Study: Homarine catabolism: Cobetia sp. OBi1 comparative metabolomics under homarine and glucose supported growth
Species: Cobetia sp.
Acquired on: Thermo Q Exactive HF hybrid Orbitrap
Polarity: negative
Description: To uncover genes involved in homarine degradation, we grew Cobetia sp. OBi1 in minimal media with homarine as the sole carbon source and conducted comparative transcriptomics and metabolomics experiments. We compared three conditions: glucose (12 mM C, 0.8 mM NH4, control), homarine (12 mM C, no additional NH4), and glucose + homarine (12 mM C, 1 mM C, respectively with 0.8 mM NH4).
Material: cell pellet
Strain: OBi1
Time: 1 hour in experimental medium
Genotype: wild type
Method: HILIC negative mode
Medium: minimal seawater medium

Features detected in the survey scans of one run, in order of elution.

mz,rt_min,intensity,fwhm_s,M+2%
99.925,0.09,2.7e5,4,-
69.008,0.09,1.8e5,4,-
65.997,0.09,1.7e5,4,-
98.966,0.09,1.5e5,3,-
76.003,0.09,1.1e5,6,-
194.988,0.09,9.2e4,3,-
140.985,0.09,6.1e4,8,-
141.018,0.09,6.0e4,8,-
112.003,0.09,5.4e4,17,-
100.003,0.10,2.7e5,4,-
99.019,0.10,2.6e5,4,-
90.009,0.10,2.4e5,2,-
82.960,0.10,2.3e5,20,-
96.008,0.10,2.1e5,30,-
171.067,0.10,1.9e5,3,-
100.039,0.10,1.7e5,34,-
128.009,0.10,1.7e5,40,-
111.019,0.10,1.3e5,4,-
189.078,0.10,1.2e5,9,-
103.003,0.10,8.6e4,5,-
115.920,0.10,8.1e4,4,-
84.019,0.10,6.9e4,5,-
84.044,0.10,6.5e4,6,-
143.915,0.10,5.3e4,4,-
165.019,0.12,1.1e5,9,-
180.989,0.12,9.8e4,7,-
156.940,0.12,6.7e4,5,-
166.957,0.12,5.6e4,4,-
230.986,0.12,4.3e4,6,-
118.941,0.14,2.8e5,4,-
98.955,0.14,2.4e5,5,-
121.028,0.14,2.0e5,18,-
216.909,0.14,1.6e5,3,-
181.937,0.14,8.4e4,3,-
137.023,0.14,7.3e4,6,-
61.017,0.15,1.2e5,14,-
143.070,0.15,3.1e4,4,-
121.051,0.17,2.8e5,4,-
147.067,0.17,1.8e5,6,-
159.067,0.17,1.8e5,5,-
134.071,0.17,9.5e4,6,-
148.112,0.20,2.2e5,11,-
92.049,0.20,1.8e5,30,-
283.639,0.20,1.8e5,23,-
112.014,0.20,9.8e4,23,-
130.930,0.20,8.5e4,14,-
227.222,0.20,7.8e4,6,-
93.019,0.20,7.6e4,9,-
146.024,0.20,7.1e4,26,-
212.877,0.20,6.1e4,28,-
244.001,0.20,4.7e4,41,-
132.928,0.20,4.6e4,11,-
160.949,0.20,4.6e4,8,-
213.186,0.20,4.0e4,9,-
82.968,0.20,3.8e4,7,-
283.629,0.22,1.2e5,17,-
146.097,0.22,6.6e4,15,-
135.035,0.22,5.2e4,12,-
158.016,0.23,4.0e4,8,-
265.157,0.23,3.9e4,59,-
136.051,0.25,2.8e5,4,-
76.987,0.25,2.6e5,4,-
111.055,0.25,2.6e5,4,-
121.051,0.25,2.4e5,9,-
95.024,0.25,2.2e5,14,-
249.977,0.25,2.2e5,94,-
124.051,0.25,2.1e5,5,-
138.066,0.25,1.7e5,4,-
107.024,0.25,1.5e5,6,-
114.019,0.25,1.5e5,23,-
97.040,0.25,1.4e5,16,-
177.078,0.25,1.3e5,8,-
67.029,0.25,1.3e5,12,-
186.078,0.25,1.3e5,7,-
128.034,0.25,1.2e5,55,-
173.083,0.25,1.2e5,6,-
108.056,0.25,1.1e5,11,-
172.062,0.25,9.5e4,3,-
239.140,0.25,9.2e4,25,-
149.046,0.25,8.6e4,8,-
104.024,0.25,8.4e4,3,-
115.014,0.25,6.6e4,17,-
144.007,0.25,6.4e4,22,-
117.066,0.25,4.4e4,19,-
127.050,0.25,4.0e4,4,-
198.954,0.25,3.3e4,8,-
212.016,0.27,1.2e5,13,-
84.019,0.27,8.1e4,17,-
127.039,0.27,4.9e4,36,-
61.002,0.29,1.9e5,10,-
61.027,0.29,7.1e4,26,-
97.028,0.30,3.4e4,41,-
61.036,0.32,6.1e4,28,-
109.991,0.32,3.6e4,11,-
91.980,0.32,3.5e4,14,-
227.214,0.34,5.5e4,8,-
241.217,0.34,3.6e4,10,-
61.115,0.36,1.6e5,6,-
211.277,0.36,7.2e4,18,-
61.006,0.37,3.5e4,7,-
206.046,0.39,4.7e4,37,-
68.024,0.39,4.3e4,8,-
133.051,0.42,2.9e5,5,-
130.040,0.42,2.7e5,4,-
171.067,0.42,2.6e5,4,-
157.051,0.42,2.4e5,4,-
147.067,0.42,2.3e5,4,-
150.066,0.42,2.3e5,4,-
159.067,0.42,2.2e5,4,-
118.040,0.42,2.2e5,4,-
134.035,0.42,1.9e5,7,-
186.078,0.42,1.8e5,4,-
122.035,0.42,1.6e5,4,-
175.062,0.42,1.5e5,4,-
144.056,0.42,1.4e5,6,-
162.067,0.42,1.2e5,4,-
96.056,0.42,1.2e5,17,-
198.078,0.42,1.2e5,12,-
172.062,0.42,1.1e5,5,-
162.078,0.42,9.7e4,6,-
135.067,0.42,9.6e4,12,-
161.082,0.42,8.5e4,8,-
174.078,0.42,8.0e4,5,-
202.073,0.42,6.7e4,11,-
161.046,0.42,6.6e4,9,-
156.056,0.42,5.8e4,10,-
110.043,0.42,5.2e4,4,-
184.062,0.42,5.1e4,9,-
165.077,0.42,4.7e4,13,-
173.046,0.42,4.5e4,12,-
119.024,0.42,4.2e4,5,-
127.076,0.42,3.3e4,9,-
80.011,0.44,1.0e5,116,-
166.957,0.44,3.3e4,23,-
61.017,0.46,1.4e5,16,-
61.004,0.46,5.9e4,27,-
292.192,0.46,5.1e4,128,-
227.209,0.46,4.6e4,7,-
212.237,0.46,4.1e4,12,-
124.087,0.47,3.1e4,14,-
87.027,0.49,3.1e4,11,-
227.057,0.49,3.0e4,8,-
63.991,0.52,3.7e4,12,-
135.035,0.52,3.2e4,9,-
198.954,0.54,3.6e4,17,-
235.121,0.57,1.5e5,133,-
61.008,0.57,3.5e4,16,-
157.086,0.57,3.0e4,26,-
120.056,0.68,2.5e5,5,-
145.051,0.68,2.2e5,7,-
130.040,0.68,1.9e5,4,-
105.045,0.68,1.8e5,10,-
133.051,0.68,1.8e5,4,-
121.051,0.68,1.7e5,4,-
148.051,0.68,1.6e5,4,-
171.067,0.68,1.4e5,4,-
159.067,0.68,1.4e5,4,-
118.040,0.68,1.4e5,5,-
131.035,0.68,1.3e5,4,-
163.062,0.68,1.3e5,9,-
157.051,0.68,1.2e5,4,-
186.078,0.68,1.1e5,4,-
147.067,0.68,9.5e4,5,-
144.056,0.68,8.8e4,5,-
93.008,0.68,7.4e4,5,-
175.062,0.68,6.4e4,6,-
172.062,0.68,6.1e4,4,-
89.013,0.68,5.7e4,6,-
119.060,0.68,3.9e4,11,-
119.024,0.68,3.8e4,5,-
148.062,0.68,3.7e4,8,-
161.046,0.68,3.7e4,6,-
161.082,0.68,3.5e4,7,-
123.067,0.68,3.3e4,9,-
100.039,0.69,1.2e5,68,-
160.051,0.69,4.0e4,22,-
165.077,0.69,3.8e4,8,-
146.035,0.69,3.6e4,17,-
208.934,0.71,4.9e4,16,-
200.997,0.71,4.0e4,42,-
241.217,0.73,3.6e4,13,-
76.987,0.74,1.5e5,7,-
98.035,0.74,3.6e4,18,-
61.004,0.76,4.6e4,9,-
227.194,0.80,3.4e4,13,-
94.962,0.86,3.1e4,32,-
108.019,0.95,3.0e4,4,-
473.283,0.97,9.3e4,31,-
157.011,0.97,8.5e4,27,-
93.018,0.97,8.1e4,9,-
146.097,0.97,5.3e4,22,-
61.116,0.98,2.2e5,4,-
61.017,0.98,1.8e5,6,-
92.049,0.98,1.6e5,34,-
148.112,0.98,1.3e5,16,-
211.276,0.98,1.2e5,4,-
212.878,0.98,1.1e5,4,-
310.902,0.98,1.0e5,40,-
61.027,0.98,1.0e5,10,-
227.185,0.98,6.2e4,10,-
68.024,0.98,5.3e4,19,-
170.027,0.98,4.9e4,7,-
166.957,0.98,4.8e4,9,-
63.961,0.98,4.3e4,23,-
234.932,0.98,4.3e4,41,-
250.145,0.98,4.0e4,11,-
248.582,0.98,3.1e4,22,-
257.239,0.98,3.1e4,28,-
93.000,0.98,3.1e4,15,-
156.943,0.98,3.0e4,10,-
212.131,1.00,1.1e5,21,-
115.003,1.00,9.5e4,47,-
168.049,1.00,7.6e4,118,-
93.020,1.00,7.4e4,7,-
61.036,1.00,5.2e4,8,-
91.980,1.00,3.4e4,16,-
212.134,1.02,9.1e4,9,-
61.998,1.03,1.3e5,41,-
212.017,1.03,1.1e5,21,-
63.961,1.03,3.0e4,9,-
110.035,1.05,2.9e5,4,-
82.029,1.05,2.9e5,4,-
66.009,1.05,2.7e5,4,-
95.024,1.05,2.7e5,4,-
81.045,1.05,2.6e5,4,-
111.055,1.05,2.5e5,4,-
163.062,1.05,2.5e5,4,-
122.035,1.05,2.2e5,7,-
124.051,1.05,2.2e5,4,-
147.067,1.05,2.0e5,5,-
107.024,1.05,1.8e5,4,-
69.008,1.05,1.7e5,7,-
138.066,1.05,1.5e5,4,-
93.008,1.05,1.5e5,4,-
97.040,1.05,1.5e5,5,-
65.997,1.05,1.5e5,5,-
108.056,1.05,1.5e5,8,-
177.077,1.05,1.4e5,9,-
67.029,1.05,1.3e5,10,-
108.019,1.05,1.3e5,3,-
116.024,1.05,1.2e5,12,-
134.071,1.05,1.2e5,5,-
84.019,1.05,1.1e5,5,-
74.024,1.05,9.7e4,28,-
162.078,1.05,9.5e4,19,-
125.035,1.05,6.4e4,13,-
123.067,1.05,5.7e4,19,-
117.055,1.05,3.9e4,65,-
140.046,1.05,3.7e4,24,-
120.019,1.05,3.1e4,8,-
95.975,1.07,8.9e4,90,-
61.017,1.07,8.7e4,7,-
112.039,1.07,3.8e4,17,-
129.018,1.10,3.1e4,7,-
171.067,1.12,2.4e5,4,-
157.051,1.12,2.3e5,5,-
131.035,1.12,2.1e5,9,-
144.056,1.12,1.3e5,9,-
146.071,1.12,1.2e5,10,-
189.078,1.12,1.0e5,11,-
198.078,1.12,9.4e4,15,-
161.082,1.12,8.4e4,10,-
133.040,1.12,8.0e4,9,-
146.035,1.12,6.4e4,12,-
148.062,1.12,5.5e4,18,-
143.034,1.12,4.6e4,25,-
119.024,1.12,4.4e4,30,-
111.008,1.12,3.2e4,27,-
94.037,1.12,3.2e4,5,-
158.016,1.13,4.1e4,46,-
61.027,1.15,6.6e4,27,-
61.010,1.15,3.5e4,8,-
101.034,1.15,3.1e4,10,-
117.091,1.17,4.7e4,24,-
122.024,1.17,4.1e4,14,-
127.039,1.17,3.2e4,9,-
276.932,1.19,4.8e4,8,-
109.941,1.19,4.2e4,22,-
112.039,1.19,3.2e4,6,-
250.037,1.19,3.0e4,6,-
133.051,1.20,2.9e5,4,-
118.040,1.20,2.5e5,4,-
123.055,1.20,2.4e5,9,-
147.067,1.20,2.4e5,4,-
148.051,1.20,2.3e5,4,-
131.035,1.20,2.2e5,7,-
134.035,1.20,2.2e5,8,-
171.067,1.20,2.0e5,4,-
186.078,1.20,2.0e5,4,-
150.066,1.20,2.0e5,13,-
175.062,1.20,1.3e5,5,-
149.046,1.20,1.2e5,9,-
162.067,1.20,1.1e5,7,-
173.083,1.20,1.1e5,9,-
121.040,1.20,9.5e4,21,-
135.055,1.20,8.3e4,13,-
174.078,1.20,7.9e4,6,-
190.073,1.20,7.8e4,18,-
202.073,1.20,7.8e4,13,-
165.077,1.20,7.5e4,14,-
119.060,1.20,5.9e4,8,-
93.019,1.20,5.8e4,7,-
216.089,1.20,5.4e4,20,-
61.004,1.20,5.1e4,17,-
187.062,1.20,4.7e4,8,-
98.035,1.20,4.4e4,8,-
191.093,1.20,4.4e4,7,-
135.035,1.20,3.5e4,16,-
166.957,1.20,3.2e4,10,-
198.954,1.22,3.2e4,28,-
76.987,1.25,1.6e5,7,-
212.134,1.25,6.0e4,14,-
194.939,1.27,1.4e5,61,-
61.116,1.27,1.2e5,8,-
336.328,1.27,1.1e5,86,-
234.932,1.27,4.7e4,15,-
134.972,1.27,3.1e4,8,-
265.157,1.29,3.4e4,27,-
93.000,1.29,3.1e4,10,-
61.017,1.30,1.6e5,11,-
285.271,1.30,3.8e4,41,-
212.237,1.30,3.2e4,7,-
93.020,1.30,3.1e4,13,-
98.955,1.32,4.8e4,22,-
154.086,1.34,1.2e5,133,-
332.174,1.34,7.8e4,6,-
110.043,1.34,3.5e4,20,-
91.039,1.36,3.2e4,26,-
745.502,1.37,2.6e5,6,-
759.518,1.37,1.9e5,6,-
773.534,1.37,1.4e5,6,-
171.067,1.39,2.3e5,4,-
157.051,1.39,1.9e5,3,-
186.078,1.39,1.5e5,5,-
90.009,1.39,1.5e5,3,-
162.067,1.39,1.1e5,5,-
173.083,1.39,9.3e4,6,-
200.094,1.39,8.9e4,7,-
175.062,1.39,8.6e4,5,-
135.067,1.39,6.7e4,12,-
173.046,1.39,5.4e4,9,-
227.178,1.39,4.4e4,20,-
63.991,1.39,3.5e4,18,-
143.034,1.39,3.1e4,14,-
105.045,1.41,2.8e5,4,-
130.040,1.41,2.7e5,4,-
133.051,1.41,2.6e5,4,-
121.051,1.41,2.2e5,4,-
118.040,1.41,2.1e5,5,-
131.035,1.41,2.0e5,4,-
159.067,1.41,1.6e5,5,-
147.067,1.41,1.6e5,4,-
122.035,1.41,1.5e5,4,-
150.066,1.41,1.4e5,8,-
61.002,1.41,1.3e5,8,-
93.008,1.41,1.2e5,4,-
96.056,1.41,1.2e5,4,-
144.056,1.41,1.1e5,4,-
172.062,1.41,1.1e5,6,-
89.013,1.41,9.5e4,9,-
121.040,1.41,6.2e4,8,-
161.046,1.41,5.7e4,8,-
714.508,1.42,1.1e5,10,-
265.148,1.42,5.0e4,13,-
317.140,1.42,3.8e4,8,-
688.492,1.44,1.1e5,7,-
728.524,1.44,8.8e4,7,-
184.984,1.44,8.1e4,6,-
702.508,1.44,6.5e4,6,-
127.050,1.44,4.7e4,14,-
262.096,1.44,4.0e4,11,-
239.067,1.44,3.1e4,7,-
251.096,1.46,7.8e4,5,-
842.495,1.46,7.8e4,9,-
440.760,1.46,5.3e4,8,-
700.489,1.46,3.3e4,8,-
297.244,1.46,3.1e4,8,-
420.744,1.48,2.0e5,7,-
433.752,1.48,1.8e5,8,-
427.752,1.48,1.2e5,6,-
168.989,1.48,8.1e4,5,-
868.511,1.48,7.1e4,6,-
212.131,1.48,5.7e4,29,-
716.522,1.48,5.3e4,9,-
239.060,1.48,4.8e4,9,-
307.228,1.48,4.7e4,11,-
371.077,1.48,4.6e4,10,-
447.135,1.48,4.2e4,7,-
269.212,1.48,3.8e4,10,-
693.478,1.48,3.0e4,12,-
249.077,1.49,1.8e5,10,-
227.202,1.49,1.5e5,15,-
76.003,1.49,1.3e5,9,-
165.040,1.49,9.0e4,7,-
241.217,1.49,5.3e4,41,-
224.056,1.49,4.9e4,4,-
497.167,1.49,4.8e4,11,-
239.129,1.49,3.9e4,7,-
277.145,1.49,3.4e4,34,-
139.975,1.49,3.4e4,46,-
